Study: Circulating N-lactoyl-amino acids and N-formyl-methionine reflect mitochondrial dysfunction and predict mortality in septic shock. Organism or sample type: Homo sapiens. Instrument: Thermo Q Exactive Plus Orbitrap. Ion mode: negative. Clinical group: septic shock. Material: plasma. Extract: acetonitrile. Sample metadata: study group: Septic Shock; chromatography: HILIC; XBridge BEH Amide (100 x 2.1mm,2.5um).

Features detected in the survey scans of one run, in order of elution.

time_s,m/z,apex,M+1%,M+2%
160,177.040,1.5e5,-,-
160,82.261,1.3e5,-,-
160,370.179,1.2e5,-,-
160,117.069,1.2e5,-,-
160,90.944,7.4e4,-,-
160,87.018,5.3e4,-,-
161,222.041,5.7e5,14,-
161,71.050,5.4e5,-,-
161,90.017,1.7e5,-,-
161,213.017,1.6e5,-,-
161,167.108,4.4e4,-,-
162,221.067,5.8e5,8,-
162,210.044,2.6e5,-,-
162,144.111,1.0e5,-,-
162,219.037,9.5e4,-,-
162,125.900,8.5e4,-,-
162,140.047,8.3e4,-,-
162,368.925,7.4e4,-,-
162,135.971,7.1e4,-,-
162,265.056,5.1e4,-,-
162,126.020,4.3e4,-,-
162,122.976,3.8e4,-,-
163,479.153,3.2e5,25,-
163,820.477,2.9e5,-,-
163,128.035,2.0e5,-,-
163,96.970,1.7e5,-,-
163,243.105,1.7e5,-,-
163,165.092,1.4e5,-,-
163,119.068,6.6e4,-,-
163,558.305,6.6e4,-,-
163,486.281,6.5e4,-,-
163,195.030,5.9e4,-,-
163,242.108,4.6e4,-,-
163,82.372,4.3e4,-,-
163,816.576,4.3e4,-,-
165,82.149,4.3e5,-,-
165,469.081,4.0e5,28,-
165,495.204,2.7e5,28,-
165,627.241,2.4e5,-,-
165,511.303,2.2e5,46,-
165,82.261,1.7e5,-,-
165,906.430,1.1e5,-,-
165,82.148,1.1e5,-,-
165,494.209,9.5e4,-,-
165,74.025,8.9e4,-,-
165,613.237,8.0e4,-,-
165,90.944,6.3e4,-,-
165,233.104,5.7e4,-,-
165,495.128,5.5e4,-,-
165,152.035,4.7e4,-,-
165,132.020,4.5e4,-,-
165,844.607,3.2e4,-,-
166,89.025,4.8e5,-,-
166,777.274,3.1e5,35,-
166,482.163,1.7e5,-,-
166,840.452,1.5e5,-,-
166,167.066,1.3e5,-,-
166,293.055,1.2e5,-,-
166,117.047,1.1e5,-,-
166,349.243,7.5e4,-,-
166,239.060,4.8e4,-,-
166,196.976,4.1e4,-,-
166,103.957,4.0e4,-,-
166,258.992,4.0e4,-,-
166,295.051,3.6e4,-,-
167,143.108,6.2e5,-,-
167,227.087,1.7e5,-,-
167,165.078,7.3e4,-,-
167,203.027,7.2e4,-,-
167,132.929,5.3e4,-,-
167,120.063,5.3e4,-,-
167,123.056,5.2e4,-,-
167,163.061,5.1e4,-,-
167,570.342,4.4e4,-,-
167,94.005,4.0e4,-,-
167,77.015,3.2e4,-,-
168,92.035,3.3e5,-,-
168,257.078,3.2e5,-,-
168,369.175,2.7e5,-,-
168,200.017,2.6e5,-,-
168,118.062,1.2e5,-,-
168,117.038,9.4e4,-,-
168,118.062,8.8e4,-,-
168,628.244,8.5e4,-,-
168,100.012,8.2e4,-,-
168,764.309,5.8e4,-,-
168,122.037,4.1e4,-,-
168,107.025,3.1e4,-,-
169,117.064,1.3e5,-,-
169,210.088,6.4e4,-,-
169,130.011,4.4e4,-,-
169,245.231,3.8e4,-,-
169,334.121,3.7e4,-,-
169,117.140,3.6e4,-,-
171,235.119,2.0e5,-,-
171,207.103,1.1e5,-,-
171,117.065,1.0e5,-,-
171,509.200,1.0e5,-,-
171,841.455,7.4e4,-,-
171,295.103,6.7e4,-,-
171,317.099,4.7e4,-,-
171,221.999,4.3e4,-,-
171,474.170,3.9e4,-,-
171,177.092,3.6e4,-,-
172,119.060,7.8e5,-,-
172,117.059,7.2e5,-,-
172,227.054,2.7e5,-,-
172,197.007,2.4e5,-,-
172,172.022,1.4e5,-,-
172,117.041,1.3e5,-,-
172,117.074,1.3e5,-,-
172,558.198,6.1e4,-,-
172,779.277,4.7e4,-,-
172,205.072,4.1e4,-,-
172,151.997,3.5e4,-,-
173,169.012,2.4e5,-,-
173,117.042,1.9e5,-,-
173,117.063,1.6e5,-,-
173,119.062,1.6e5,-,-
173,230.064,1.4e5,-,-
173,548.214,1.2e5,-,-
173,135.056,1.2e5,-,-
173,125.024,6.7e4,-,-
173,300.040,6.0e4,-,-
173,86.970,5.1e4,-,-
173,104.026,4.4e4,-,-
173,356.175,4.0e4,-,-
173,72.054,3.9e4,-,-
173,241.217,3.4e4,-,-
174,117.060,8.7e5,-,-
174,199.059,3.2e5,10,-
174,117.072,1.4e5,-,-
174,229.002,1.3e5,-,-
174,127.001,1.3e5,-,-
174,487.219,8.8e4,-,-
174,216.093,5.2e4,-,-
174,102.038,4.6e4,-,-
174,281.089,4.3e4,-,-
174,73.017,3.5e4,-,-
174,506.266,3.2e4,-,-
174,470.149,3.1e4,-,-
175,84.009,1.9e5,-,-
175,309.101,1.6e5,-,-
175,473.167,1.6e5,-,-
175,257.101,1.0e5,-,-
175,364.087,7.6e4,-,-
175,520.062,5.4e4,-,-
175,449.082,4.9e4,-,-
175,130.041,4.3e4,-,-
175,132.075,4.1e4,-,-
177,151.061,9.4e5,8,-
177,117.098,3.6e5,-,-
177,117.014,3.2e5,-,-
177,217.089,1.9e5,-,-
177,117.070,1.7e5,-,-
177,87.012,1.6e5,-,-
177,209.103,8.5e4,-,-
177,137.024,8.4e4,-,-
177,87.036,8.3e4,-,-
177,369.235,5.0e4,-,-
178,465.144,5.4e5,28,9
178,755.313,2.3e5,53,-
178,487.126,6.8e4,-,-
178,834.466,4.2e4,-,-
178,90.944,3.9e4,-,-
178,87.013,3.6e4,-,-
178,253.217,3.5e4,-,-
178,149.945,3.5e4,-,-
179,149.082,6.0e5,7,-
179,91.040,7.4e4,-,-
179,544.295,7.1e4,-,-
179,156.013,6.3e4,-,-
179,531.209,6.2e4,-,-
179,152.047,6.1e4,-,-
179,227.202,5.6e4,-,-
179,190.994,4.3e4,-,-
179,127.040,3.5e4,-,-
180,284.089,5.3e5,16,-
180,561.182,3.0e5,30,-
180,467.133,8.2e4,-,-
180,556.204,4.9e4,-,-
180,110.036,4.4e4,-,-
181,147.066,3.5e5,-,-
181,753.298,2.2e5,39,-
181,75.009,1.9e5,-,-
181,551.214,1.7e5,30,-
181,71.014,1.3e5,-,-
181,454.172,1.3e5,29,-
181,341.110,9.9e4,-,-
181,147.947,8.3e4,-,-
181,654.252,7.6e4,35,-
181,547.203,6.9e4,-,-
181,531.172,5.6e4,-,-
181,651.252,4.4e4,-,-
181,84.592,4.0e4,-,-
181,236.971,4.0e4,-,-
181,608.178,3.2e4,-,-
183,159.030,1.1e5,-,-
183,134.047,7.9e4,-,-
183,547.185,5.1e4,-,-
183,130.051,3.6e4,-,-
183,118.005,3.5e4,-,-
183,846.283,3.3e4,-,-
183,533.161,3.1e4,-,-
184,161.046,5.0e5,10,-
184,159.103,3.9e5,13,-
184,109.041,9.9e4,-,-
184,106.041,9.3e4,-,-
184,135.012,5.3e4,-,-
184,573.195,5.2e4,-,-
184,176.984,4.6e4,-,-
184,570.196,4.2e4,-,-
184,100.986,3.9e4,-,-
184,120.038,3.2e4,-,-
185,216.034,3.8e5,-,-
185,141.092,2.8e5,-,-
185,99.007,1.1e5,-,-
185,454.133,8.8e4,-,-
185,237.098,7.9e4,-,-
185,297.119,7.2e4,-,-
185,181.010,5.0e4,-,-
185,200.033,4.4e4,-,-
185,179.046,4.2e4,-,-
186,157.087,3.6e5,11,-
186,124.002,2.4e5,-,-
186,95.025,1.7e5,-,-
186,819.258,6.5e4,-,-
188,427.114,9.7e5,19,30
188,136.892,5.8e5,-,-
188,91.030,2.6e5,-,-
188,443.089,1.5e5,-,-
188,435.089,1.2e5,-,-
188,135.066,6.0e4,-,-
189,425.120,3.1e5,-,-
189,197.808,2.5e5,-,-
189,303.083,2.2e5,-,-
189,195.811,2.0e5,-,-
189,239.009,1.4e5,-,-
189,443.108,1.1e5,-,-
189,119.947,1.0e5,-,-
189,368.117,8.1e4,-,-
189,195.087,6.1e4,-,-
189,148.040,6.0e4,-,-
189,186.056,5.1e4,-,-
190,144.045,5.1e5,-,-
190,306.058,3.5e5,-,-
190,339.051,3.5e5,-,-
190,252.946,3.1e5,-,-
190,627.204,2.0e5,-,-
190,367.140,1.3e5,-,-
190,199.805,1.3e5,-,-
190,629.219,6.5e4,-,-
190,257.819,4.3e4,-,-
191,250.949,4.4e5,-,-
191,290.919,4.2e5,-,-
191,85.030,3.5e5,-,-
191,92.026,2.3e5,-,-
191,125.900,1.4e5,-,-
191,182.028,1.4e5,-,-
191,269.151,1.3e5,-,-
191,160.868,1.2e5,-,-
191,192.990,1.2e5,-,-
191,226.816,1.2e5,-,-
191,166.861,1.2e5,-,-
191,320.066,1.2e5,-,-
191,147.030,1.0e5,-,-
191,304.897,1.0e5,-,-
191,153.869,9.3e4,-,-
191,302.899,8.6e4,-,-
191,228.966,7.7e4,-,-
191,220.065,7.5e4,-,-
191,317.066,7.3e4,-,-
191,79.957,6.3e4,-,-
191,266.923,5.9e4,-,-
191,158.021,5.4e4,-,-
191,580.312,5.3e4,-,-
192,136.892,9.0e5,-,-
192,484.284,6.1e5,29,27
192,108.902,6.0e5,-,-
192,280.037,5.0e5,-,-
192,210.842,5.0e5,-,-
192,123.902,4.5e5,-,-
192,213.017,4.1e5,-,-
192,294.994,4.1e5,-,-
192,154.881,3.9e5,-,-
192,167.837,3.5e5,-,-
192,135.895,3.4e5,-,-
192,169.834,3.2e5,-,-
192,389.138,3.1e5,18,-
192,311.070,3.0e5,-,-
192,110.025,2.8e5,-,-
192,426.123,2.4e5,-,-
192,158.871,2.3e5,-,-
192,212.839,1.9e5,-,-
192,75.009,1.9e5,-,-
192,136.028,1.8e5,-,-
192,281.020,1.8e5,-,-
192,282.033,1.6e5,-,-
192,286.772,1.6e5,-,-
192,202.072,1.5e5,-,-
192,132.900,1.5e5,-,-
192,272.795,1.5e5,-,-
192,507.224,1.5e5,-,-
192,282.778,1.4e5,-,-
192,215.014,1.3e5,-,-
192,226.049,1.1e5,-,-
192,291.075,1.1e5,-,-
192,293.998,9.8e4,-,-
192,355.103,9.6e4,-,-
192,137.892,9.4e4,-,-
192,300.068,8.7e4,-,-
192,112.040,8.7e4,-,-
192,201.027,8.6e4,-,-
192,82.030,8.3e4,-,-
192,281.115,8.2e4,-,-
192,152.035,8.1e4,-,-
192,411.106,7.8e4,-,-
192,221.035,7.6e4,-,-
192,651.375,7.3e4,-,-
192,112.896,7.1e4,-,-
192,344.731,7.0e4,-,-
192,127.897,6.9e4,-,-
192,267.135,6.9e4,-,-
192,149.987,6.8e4,-,-
192,214.837,6.4e4,-,-
192,70.261,6.1e4,-,-
192,444.674,5.8e4,-,-
192,476.183,5.5e4,-,-
192,322.051,4.9e4,-,-
192,373.102,4.5e4,-,-
193,214.028,6.9e5,17,32
193,186.041,6.7e5,-,-
193,268.801,5.8e5,-,-
193,161.009,5.8e5,-,-
193,134.061,4.5e5,-,-
193,98.967,4.3e5,-,-
193,257.078,4.3e5,-,-
193,110.899,4.2e5,-,-
193,270.798,4.2e5,-,-
193,188.093,4.0e5,-,-
193,315.042,3.9e5,-,-
193,266.804,3.8e5,-,-
193,208.845,2.9e5,-,-
193,175.025,2.8e5,-,-
193,170.997,2.8e5,-,-
193,284.775,2.5e5,-,-
193,309.102,2.4e5,-,-
193,71.014,2.1e5,-,-
193,326.759,2.0e5,-,-
193,246.044,1.8e5,-,-
193,293.176,1.8e5,-,-
193,313.120,1.8e5,-,-
193,171.832,1.7e5,-,-
193,328.757,1.6e5,-,-
193,221.030,1.6e5,-,-
193,445.078,1.5e5,-,-
193,396.113,1.5e5,-,-
193,112.047,1.4e5,-,-
193,371.105,1.3e5,-,-
193,476.115,1.3e5,-,-
193,211.061,1.3e5,-,-
193,182.032,1.2e5,-,-
193,168.858,1.2e5,-,-
193,181.062,1.2e5,-,-
193,261.008,1.1e5,-,-
193,398.104,1.1e5,-,-
193,329.152,1.0e5,-,-
193,330.754,9.7e4,-,-
193,623.344,9.6e4,-,-
193,342.734,9.3e4,-,-
193,384.718,9.1e4,-,-
193,297.063,9.0e4,-,-
193,186.077,8.4e4,-,-
193,581.241,8.2e4,-,-
193,228.813,7.8e4,-,-
193,115.015,7.7e4,-,-
193,195.030,7.7e4,-,-
193,462.286,7.6e4,-,-
193,388.158,7.4e4,-,-
193,224.819,7.0e4,-,-
193,255.135,7.0e4,-,-
193,402.690,6.9e4,-,-
193,110.036,6.6e4,-,-
193,442.677,6.6e4,-,-
193,199.001,6.3e4,-,-
193,431.138,6.1e4,-,-
193,162.866,6.1e4,-,-
193,427.197,6.0e4,-,-
193,607.350,5.8e4,-,-
193,280.938,5.7e4,-,-
193,87.020,5.4e4,-,-
193,164.043,4.5e4,-,-
193,199.007,4.5e4,-,-
193,165.838,4.4e4,-,-
193,378.111,4.1e4,-,-
195,249.088,4.5e5,16,-
195,220.971,4.4e5,-,-
195,132.868,4.2e5,-,-
195,279.052,3.5e5,-,-
195,160.842,3.3e5,-,-
